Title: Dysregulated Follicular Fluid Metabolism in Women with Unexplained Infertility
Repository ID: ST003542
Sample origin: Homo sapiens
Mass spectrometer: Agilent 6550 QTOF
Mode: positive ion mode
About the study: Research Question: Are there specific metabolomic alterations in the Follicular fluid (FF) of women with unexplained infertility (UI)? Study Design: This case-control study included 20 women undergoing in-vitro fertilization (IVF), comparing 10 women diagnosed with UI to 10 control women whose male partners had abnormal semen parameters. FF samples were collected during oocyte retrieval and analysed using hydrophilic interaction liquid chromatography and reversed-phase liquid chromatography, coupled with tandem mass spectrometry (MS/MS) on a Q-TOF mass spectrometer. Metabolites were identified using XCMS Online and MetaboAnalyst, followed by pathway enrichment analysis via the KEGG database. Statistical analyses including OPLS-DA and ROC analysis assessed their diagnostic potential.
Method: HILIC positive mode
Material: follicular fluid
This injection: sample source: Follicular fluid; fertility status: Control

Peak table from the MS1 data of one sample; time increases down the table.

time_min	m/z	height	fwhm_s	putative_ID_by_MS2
4.57	568.3360	2.3e5	16	C28H52NNaO7P+
4.57	582.2914	1.2e5	13	C28H50KNO7P+
4.57	584.3038	3.6e4	13
4.57	566.3185	2.6e4	16
4.57	550.3799	2.1e4	12
4.57	606.2909	1.6e4	16
4.57	718.4250	1.4e4	19
4.61	522.3520	1.9e6	16	LPC 18:1, C26H52NO7P [M+H]+
4.61	558.2918	1.9e5	15
4.61	560.3064	1.4e5	16
4.61	510.3520	1.1e5	15
4.61	506.3564	9.4e4	13
4.61	504.3391	3.2e4	15
4.68	520.3365	2.7e6	15
4.68	534.2927	9.9e5	19
4.68	478.3264	4.0e5	12
4.68	991.6661	3.8e5	12
4.68	104.1058	6.6e4	19
4.68	542.3179	5.0e4	22
4.68	502.3251	4.5e4	12
4.68	475.2182	3.7e4	12
4.68	459.2444	2.1e4	16
4.73	496.3386	1.1e7	19	LPC 16:0, C24H50NO7P [M+H]+
4.73	518.3186	3.2e5	16	C24H50NNaO7P+
4.73	494.3208	2.3e5	16
4.73	482.3211	9.4e4	17
4.73	508.3716	8.4e4	16
4.73	554.3853	1.4e4	15
4.73	532.2755	1.3e4	16
4.77	468.3053	2.8e5	13	LPC 14:0, C22H46NO7P [M+H]+
4.77	482.3566	2.7e5	13
4.77	690.3951	4.7e4	29
4.77	506.2603	1.6e4	13
4.84	246.1680	2.3e4	16
4.89	302.1942	9.0e4	40
4.89	609.2759	8.7e4	51	C33H41N2O9+
4.89	394.2459	1.3e4	116
4.89	426.2742	1.2e4	96
4.95	341.2203	3.7e4	57
4.95	211.1534	3.3e4	54
4.95	200.1853	2.5e4	95
4.95	412.2585	2.4e4	54
4.95	271.2218	2.1e4	116
4.95	218.1961	1.9e4	54
4.95	565.5613	1.6e4	47
5.01	144.1009	1.5e5	21
5.01	332.2738	2.2e4	58
5.01	142.0962	2.2e4	48
5.01	537.5303	1.9e4	47
5.01	415.2078	1.8e4	47
5.01	154.0959	1.7e4	54
5.01	526.3371	1.3e4	48
5.01	589.2930	1.2e4	41
5.06	232.1524	7.0e4	22
5.06	126.1015	6.8e4	52
5.06	512.3345	3.2e4	14
5.06	156.1114	2.0e4	48
5.06	263.1037	1.6e4	51
5.06	332.2399	1.2e4	18
5.19	403.3099	1.2e4	57
5.25	118.0854	2.6e6	23
5.25	229.1534	8.6e4	19
5.25	252.1613	1.9e4	54
5.25	502.2927	1.7e4	12
5.25	304.2084	1.2e4	19
5.32	454.2911	1.9e4	16
5.32	455.2984	1.8e4	65
5.32	478.2902	1.8e4	12
5.32	446.3520	1.5e4	89
5.39	487.0879	4.6e4	16
5.39	471.0886	4.0e4	41
5.39	361.0915	3.3e4	27
5.39	275.1033	2.5e4	44
5.39	204.0669	1.7e4	44
5.39	479.0745	1.6e4	34
5.39	159.0456	1.5e4	44
5.39	515.3175	1.3e4	37
5.45	218.1371	5.9e4	15
5.45	627.5293	5.6e4	11
5.45	297.1453	4.6e4	45
5.45	212.0933	3.3e4	38
5.45	265.1194	3.2e4	52
5.45	283.1298	3.2e4	45
5.45	352.1868	1.8e4	52
5.45	423.2237	1.6e4	48
5.45	380.1826	1.4e4	44
5.45	227.1486	1.4e4	54
5.45	348.0674	1.3e4	23
5.45	345.0843	1.3e4	34
5.45	575.4972	1.2e4	16
5.45	224.1295	1.2e4	45
5.52	235.0592	3.2e5	19
5.52	249.0745	7.3e4	41
5.52	333.1069	2.1e4	27
5.52	262.0694	2.0e4	30
5.58	147.1590	3.8e4	34
5.58	328.2789	3.7e4	34
5.58	385.2997	3.5e4	34
5.58	399.3144	2.2e4	77
5.58	389.3312	2.0e4	75
5.58	130.1325	1.8e4	51
5.58	569.3741	1.6e4	81
5.58	456.3336	1.3e4	64
5.63	169.1416	7.2e4	27
5.63	240.1783	5.2e4	30
5.63	363.2010	5.0e4	30
5.63	591.3578	4.3e4	23
5.63	340.2773	3.4e4	30
5.63	434.2378	2.8e4	30
5.63	257.2423	2.7e4	34
5.63	482.3487	2.5e4	34
5.63	534.3376	2.4e4	34
5.63	477.2805	2.1e4	30
5.63	662.3954	1.9e4	23
5.63	370.4125	1.7e4	23
5.63	451.2999	1.3e4	34
5.63	548.3180	1.3e4	23
5.70	226.9494	4.6e4	19
5.70	158.9624	2.0e4	19
5.70	705.4373	1.5e4	23
5.78	520.3217	6.5e4	26
5.78	212.1832	3.7e4	30
5.78	634.3995	2.2e4	23
5.83	326.2618	1.3e5	30
5.83	283.2200	1.2e5	30
5.83	397.2983	1.1e5	30
5.83	354.2565	9.2e4	30
5.83	255.2251	8.0e4	34
5.83	298.2673	3.3e4	27
5.83	563.3628	2.8e4	23
5.83	383.3195	1.6e4	34
5.83	606.4004	1.4e4	23
5.83	677.4399	1.3e4	23
5.90	304.2800	8.5e4	22
5.90	243.2272	8.0e4	22
5.90	449.2847	7.4e4	27
5.90	314.2638	6.5e4	34
5.90	440.3401	6.2e4	30
5.90	369.3037	6.0e4	30
5.90	233.2429	5.4e4	22
5.90	276.2846	5.2e4	19
5.90	347.3213	5.1e4	18
5.90	427.3028	5.1e4	34
5.90	190.2011	4.4e4	44	C8H24N5+
5.90	511.3760	3.7e4	23
5.90	483.3813	3.5e4	34
5.90	357.3054	3.3e4	37
5.90	412.3458	3.0e4	27
5.90	318.2952	2.8e4	34
5.90	286.2689	2.7e4	22
5.90	454.3555	2.6e4	27
5.90	311.2138	2.4e4	38
5.90	371.3204	2.3e4	30
5.90	541.3801	2.2e4	30
5.90	428.3420	2.2e4	30
5.90	554.4166	2.1e4	23
5.90	361.3368	1.9e4	14
5.90	442.3561	1.9e4	34
5.90	120.0794	1.9e4	14
5.90	400.3469	1.7e4	22
5.90	275.2535	1.6e4	81
5.90	414.3612	1.6e4	33
5.90	492.3254	1.6e4	26
5.90	390.3627	1.5e4	25
5.90	437.2885	1.4e4	38
5.90	471.3836	1.4e4	33
5.90	300.2844	1.4e4	26
5.90	214.2005	1.3e4	38
5.90	568.4308	1.3e4	23
5.90	612.4160	1.3e4	34
5.90	537.3844	1.3e4	34
5.90	268.1732	1.2e4	251
5.90	625.4519	1.2e4	23
5.96	204.1220	5.1e5	18
5.96	375.3158	5.0e4	22
5.96	261.2377	4.2e4	36
5.96	418.3576	3.7e4	18
5.96	432.3734	2.2e4	18
5.96	461.3991	1.9e4	22
5.96	489.3942	1.5e4	22
5.96	316.2786	1.2e4	22
6.08	235.0594	4.9e5	28
6.08	455.1150	4.0e4	18
6.08	262.0696	2.2e4	28
6.08	388.1456	1.3e4	40
6.14	333.1075	2.7e4	24
6.14	247.1081	1.7e4	33
6.20	245.0616	1.1e5	20
6.20	118.0851	3.8e4	664
6.20	412.2573	2.1e4	30
6.25	113.1063	3.5e4	104
6.25	332.1610	1.2e4	707
6.31	185.1384	1.5e5	19
6.31	279.1352	1.4e5	387
6.31	199.1535	8.3e4	30
6.31	364.1889	5.0e4	33
6.31	128.1168	4.6e4	30
6.31	334.1771	4.1e4	413
6.31	114.1018	3.7e4	37
6.31	157.1434	3.2e4	44
